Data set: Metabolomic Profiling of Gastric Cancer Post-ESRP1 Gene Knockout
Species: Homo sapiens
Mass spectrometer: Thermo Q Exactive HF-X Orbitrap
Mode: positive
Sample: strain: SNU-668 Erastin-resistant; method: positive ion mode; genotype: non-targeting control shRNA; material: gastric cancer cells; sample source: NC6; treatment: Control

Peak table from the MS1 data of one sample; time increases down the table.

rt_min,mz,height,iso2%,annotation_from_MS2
7.48,94.0452,1.5e7,-,
7.49,280.2630,8.7e7,4,
7.49,265.2521,1.5e7,-,C18H33O+
7.49,282.2786,4.9e8,-,
7.49,84.0812,3.8e8,-,
7.49,256.2630,5.4e7,2,
7.49,310.3098,3.1e7,-,
7.49,82.5375,2.9e7,-,
7.49,121.1224,2.7e7,-,
7.49,102.0917,2.1e7,-,
7.49,82.0656,1.7e7,18,
7.49,284.2943,1.6e7,-,
7.49,263.2365,1.5e7,-,C18H31O+
7.49,114.0915,1.3e7,-,
7.51,73.5323,3.9e7,-,
7.51,80.0499,2.5e7,-,
7.53,94.0455,5.5e8,-,
7.53,228.0826,1.9e7,-,
7.53,209.0517,1.3e7,-,
7.54,168.0253,5.9e7,15,
7.54,187.0562,3.5e7,15,
7.54,193.6542,3.5e7,-,
7.54,291.0074,1.4e7,-,
7.55,400.2818,2.5e7,49,
7.55,338.2087,1.8e7,45,
7.55,316.0140,1.5e7,-,
7.55,340.2243,1.5e7,49,
7.55,280.9785,1.2e7,92,
7.56,141.0064,2.1e8,-,
7.56,220.0946,1.1e8,47,
7.56,283.0193,5.1e7,97,
7.56,381.2510,4.7e7,48,
7.56,267.9828,4.5e7,-,
7.56,99.9802,2.3e7,-,
7.56,74.0327,2.0e7,-,
7.56,247.9555,1.9e7,-,
7.56,201.0638,2.5e8,47,
7.56,73.5323,1.6e8,-,
7.56,182.0328,1.3e8,49,
7.56,159.0169,3.8e7,44,
7.56,248.9520,3.0e7,-,
7.56,142.0072,2.7e7,-,
7.56,419.9654,2.0e7,71,
7.56,287.0136,1.4e7,17,
7.56,400.9344,1.3e7,-,
7.57,94.0455,7.3e8,-,
7.57,294.9862,1.3e7,-,
7.58,263.9885,1.5e8,92,
7.58,160.0373,1.4e8,44,
7.58,143.0035,1.1e8,11,
7.58,244.9576,1.0e8,85,
7.58,178.0478,3.7e7,54,
7.58,255.9568,1.9e7,46,
7.58,296.9832,1.7e7,-,
7.58,236.9260,1.7e7,-,
7.58,117.9906,1.6e7,-,
7.58,253.9597,1.6e7,-,
7.58,179.0681,1.5e7,-,
7.58,161.0376,1.4e7,-,
7.58,234.9288,1.3e7,-,
7.60,73.5323,2.7e8,-,
7.60,110.0089,1.8e8,-,
7.60,185.0952,1.7e7,-,
7.60,94.0454,1.2e9,-,
7.60,274.0171,1.7e8,65,
7.60,254.9862,1.2e8,58,
7.60,293.0480,6.1e7,60,
7.60,83.0392,4.9e7,-,
7.60,278.0116,1.8e7,-,
7.60,258.9810,1.5e7,-,
7.61,82.5376,7.5e8,-,
7.61,94.5458,1.4e8,-,
7.61,82.0142,8.8e7,-,
7.61,124.0411,4.8e7,-,
7.61,230.1233,4.6e7,-,
7.61,104.5596,2.4e7,-,
7.61,102.5530,1.4e7,-,
7.62,94.0454,1.3e9,-,
7.62,95.0442,2.1e8,-,
7.62,103.5608,1.6e8,-,
7.62,128.0192,8.6e7,-,
7.62,211.0924,8.1e7,14,
7.62,164.0666,3.8e7,15,
7.62,103.0506,2.9e7,-,
7.62,160.0816,2.9e7,20,
7.62,192.0615,2.4e7,-,
7.62,184.1180,1.8e7,-,
7.62,200.1128,1.8e7,-,
7.62,182.9627,1.4e7,-,
7.63,151.0351,1.2e9,15,
7.63,284.0459,4.3e8,26,
7.63,265.0151,2.9e8,26,
7.63,303.0768,1.5e8,24,
7.63,94.5471,8.5e7,-,
7.63,140.0555,7.7e7,15,
7.63,223.9886,6.9e7,30,
7.63,241.9991,6.9e7,27,
7.63,202.1285,5.9e7,18,
7.63,188.0765,4.9e7,-,
7.63,74.0327,4.2e7,-,
7.63,143.0719,3.2e7,-,
7.63,243.0194,2.8e7,26,
7.63,111.0097,2.7e7,-,
7.63,161.1020,2.5e7,19,
7.63,141.0507,2.3e7,-,
7.63,94.5439,2.1e7,-,
7.63,104.0610,1.7e7,-,
7.63,170.0660,9.4e8,15,
7.63,82.5375,8.1e8,-,
7.63,142.0712,2.5e8,15,
7.63,110.0089,2.1e8,15,
7.63,152.0359,1.4e8,7,
7.63,83.5363,1.3e8,-,
7.63,83.0379,1.1e8,-,
7.63,171.0662,1.0e8,9,
7.63,183.0976,1.0e8,-,
7.63,88.1125,3.9e7,-,
7.63,91.5427,3.8e7,-,
7.63,169.0456,3.8e7,21,
7.63,261.0300,3.4e7,33,
7.63,165.0871,2.3e7,-,
7.63,95.5459,1.9e7,-,
7.63,168.0504,1.5e7,-,
7.63,198.0847,1.4e7,-,
7.63,309.9737,1.4e7,-,
7.64,123.0404,3.8e8,15,
7.64,189.0969,1.3e8,14,
7.64,102.1280,9.9e7,-,
7.64,138.0273,6.0e7,14,
7.64,124.0412,4.9e7,-,
7.64,74.5311,4.2e7,-,
7.64,129.0396,3.8e7,-,
7.64,157.0582,3.6e7,-,
7.64,100.0246,2.7e7,-,
7.64,159.0864,2.6e7,-,
7.64,139.5271,1.8e7,-,
7.64,350.2531,1.5e7,-,
7.64,84.0117,1.4e7,-,
7.65,104.0615,1.3e7,-,
7.66,82.5375,6.3e8,-,
7.67,111.0204,1.9e7,-,
7.68,128.0192,6.7e7,-,
7.69,125.9862,1.5e7,-,
7.70,167.0126,1.8e7,-,
7.70,85.0845,1.3e7,-,
7.71,100.0246,2.5e7,-,
7.73,102.0341,1.5e7,-,
7.74,94.0455,4.0e8,-,
7.74,82.5375,3.0e8,-,
7.76,138.0272,1.5e7,-,
7.79,84.0812,2.8e8,-,
7.79,73.5323,8.3e7,-,
7.79,121.1223,1.8e7,-,
7.79,82.0656,1.7e7,-,
7.80,94.0454,3.7e8,-,
7.81,84.0812,2.6e8,-,
7.87,82.0656,1.6e7,-,
7.91,73.5323,4.1e7,-,
7.91,82.0656,1.6e7,-,
7.92,82.5375,1.3e8,-,
7.96,80.0499,3.0e7,-,
7.97,121.1224,2.3e7,-,
